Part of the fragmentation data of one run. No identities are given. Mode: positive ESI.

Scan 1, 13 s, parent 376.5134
- major, >25%: 200.9719, 218.9821
- minor, <25%: 144.9816, 154.9663, 162.9942, 172.9771, 182.9648, 190.9877, 194.9455, 201.9714, 202.9681, 219.9849, 220.9834, 221.9864, 240.9561, 258.9632, 332.9605, 334.9658

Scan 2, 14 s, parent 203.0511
- major, >25%: 113.0086, 119.0183, 143.0164, 161.0292, 173.0285, 203.0505
- minor, <25%: 101.0075, 131.0180, 137.0273, 144.0194, 145.0313, 149.0291, 155.0188, 156.0219, 157.0332, 167.0169, 174.0306, 185.0279

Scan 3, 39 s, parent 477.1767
- major, >25%: 276.0746
- minor, <25%: 127.9969, 146.0119, 164.0221, 218.0705, 228.0503, 236.0784, 258.0650, 277.0771, 278.0751, 294.0844, 295.0922, 459.1645, 475.1376, 477.1768

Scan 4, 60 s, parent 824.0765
- major, >25%: 203.0522, 644.0131
- minor, <25%: 204.0560, 205.0542, 645.0126

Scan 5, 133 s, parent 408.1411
- major, >25%: 217.0683, 232.0708, 241.0767, 320.1062
- minor, <25%: 144.0356, 153.0405, 166.0440, 175.0494, 194.0777, 195.0576, 195.0873, 204.0616, 210.0746, 223.0669, 235.0798, 269.0565, 273.0483, 287.0673

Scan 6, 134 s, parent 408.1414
- major, >25%: 217.0686, 232.0708, 241.0753
- minor, <25%: 144.0354, 153.0399, 166.0442, 175.0491, 194.0789, 195.0570, 195.0854, 204.0607, 210.0763, 223.0656, 235.0787, 269.0536, 273.0494, 287.0645, 320.1056

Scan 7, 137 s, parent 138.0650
- major, >25%: 126.0305
- minor, <25%: 71.0134, 97.0282, 98.0355, 123.0412

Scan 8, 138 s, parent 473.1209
- major, >25%: 84.9590, 297.0488, 315.0608
- minor, <25%: 102.9680, 195.0844, 197.0118, 241.0767, 279.0388, 287.0632, 298.0509, 316.0643, 320.0640

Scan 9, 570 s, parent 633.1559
- major, >25%: 633.1501
- minor, <25%: 167.0529, 223.0613, 225.0589, 285.0102, 286.0070, 287.0060, 299.0623, 300.0682, 301.0609, 355.0690, 356.0679, 357.0675, 358.0664, 361.0258, 371.1015, 373.0985, 431.0885

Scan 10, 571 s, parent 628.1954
- major, >25%: 223.0625, 285.0089, 299.0590, 355.0693, 356.0678
- minor, <25%: 149.0433, 167.0519, 224.0634, 225.0426, 266.9959, 281.0500, 286.0084, 300.0626, 357.0668, 359.0278, 360.0278, 371.1006, 429.0887

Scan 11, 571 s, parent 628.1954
- major, >25%: 223.0625, 225.0433, 285.0084, 299.0622, 355.0694, 356.0696, 359.0285
- minor, <25%: 167.0547, 224.0624, 281.0499, 286.0110, 300.0601, 301.0591, 357.0683, 360.0263, 371.1003, 372.1013, 429.0878

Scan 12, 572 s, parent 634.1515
- major, >25%: 634.1522
- minor, <25%: 223.0593, 224.0616, 225.0484, 286.0057, 301.0555, 357.0706, 358.0629, 359.0612, 362.0302

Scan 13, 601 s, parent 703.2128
- major, >25%: 223.0633, 285.0086, 299.0616, 355.0689, 356.0696, 357.0658, 359.0303, 429.0863, 603.5347
- minor, <25%: 225.0449, 281.0518, 297.0818, 300.0604, 341.0173, 360.0245, 361.0265, 371.0984, 604.5379

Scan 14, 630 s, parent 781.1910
- major, >25%: 184.0723, 781.1876
- minor, <25%: 206.0179, 223.0590, 225.0613, 284.8127, 285.0149, 299.0609, 355.0666, 356.0705, 357.0676, 361.0278, 371.1034, 372.1042, 373.0974

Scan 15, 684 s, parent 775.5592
- major, >25%: 717.6008, 718.6060
- minor, <25%: 80.9493, 82.9448, 183.1734, 184.0692, 517.4245, 719.6075

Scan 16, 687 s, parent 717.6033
- major, >25%: 717.6025
- minor, <25%: 183.1752, 439.3888, 461.3556, 467.4103, 468.4197, 489.3939, 495.4403, 496.4403, 517.4214

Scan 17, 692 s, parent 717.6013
- major, >25%: 717.6027
- minor, <25%: 109.1018, 183.1719, 184.1801, 439.3763, 440.3757, 461.3584, 467.4105, 468.4150, 489.3899, 495.4460, 496.4418, 517.4237, 518.4316

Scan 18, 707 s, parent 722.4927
- major, >25%: 495.2674, 496.2697, 551.3298, 552.3329, 607.3926, 608.3961, 663.4539, 664.4600, 685.4373
- minor, <25%: 439.2015, 440.2061, 497.2741, 553.3381, 609.3981, 665.4632, 686.4407, 718.6047, 719.6054

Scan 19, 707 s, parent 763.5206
- major, >25%: 101.0701
- minor, <25%: 59.0627, 102.0754, 183.1746, 439.3831, 467.4074, 468.4116, 495.4413

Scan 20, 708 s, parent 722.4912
- major, >25%: 495.2667, 496.2693, 551.3279, 552.3355, 607.3920, 608.3966, 663.4527, 685.4365
- minor, <25%: 383.1372, 439.2045, 440.2114, 497.2711, 553.3370, 609.3995, 664.4588, 665.4616, 686.4427, 719.6118

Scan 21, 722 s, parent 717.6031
- major, >25%: 717.6018
- minor, <25%: 439.3864, 461.3672, 467.4013, 468.4145, 489.3943, 495.4431, 496.4495, 517.4234, 518.4421

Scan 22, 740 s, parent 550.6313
- major, >25%: 550.6303

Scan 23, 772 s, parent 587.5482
- major, >25%: 587.5502
- minor, <25%: 585.5348

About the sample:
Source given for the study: food metagenome
Instrument: maXis
Material: beverage
Method: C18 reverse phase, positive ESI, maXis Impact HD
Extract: ethanol-water
Dataset: GFOP - Food - Plate1-26;28
Tags: Food, Global FoodOmics, GFOP, Beverage
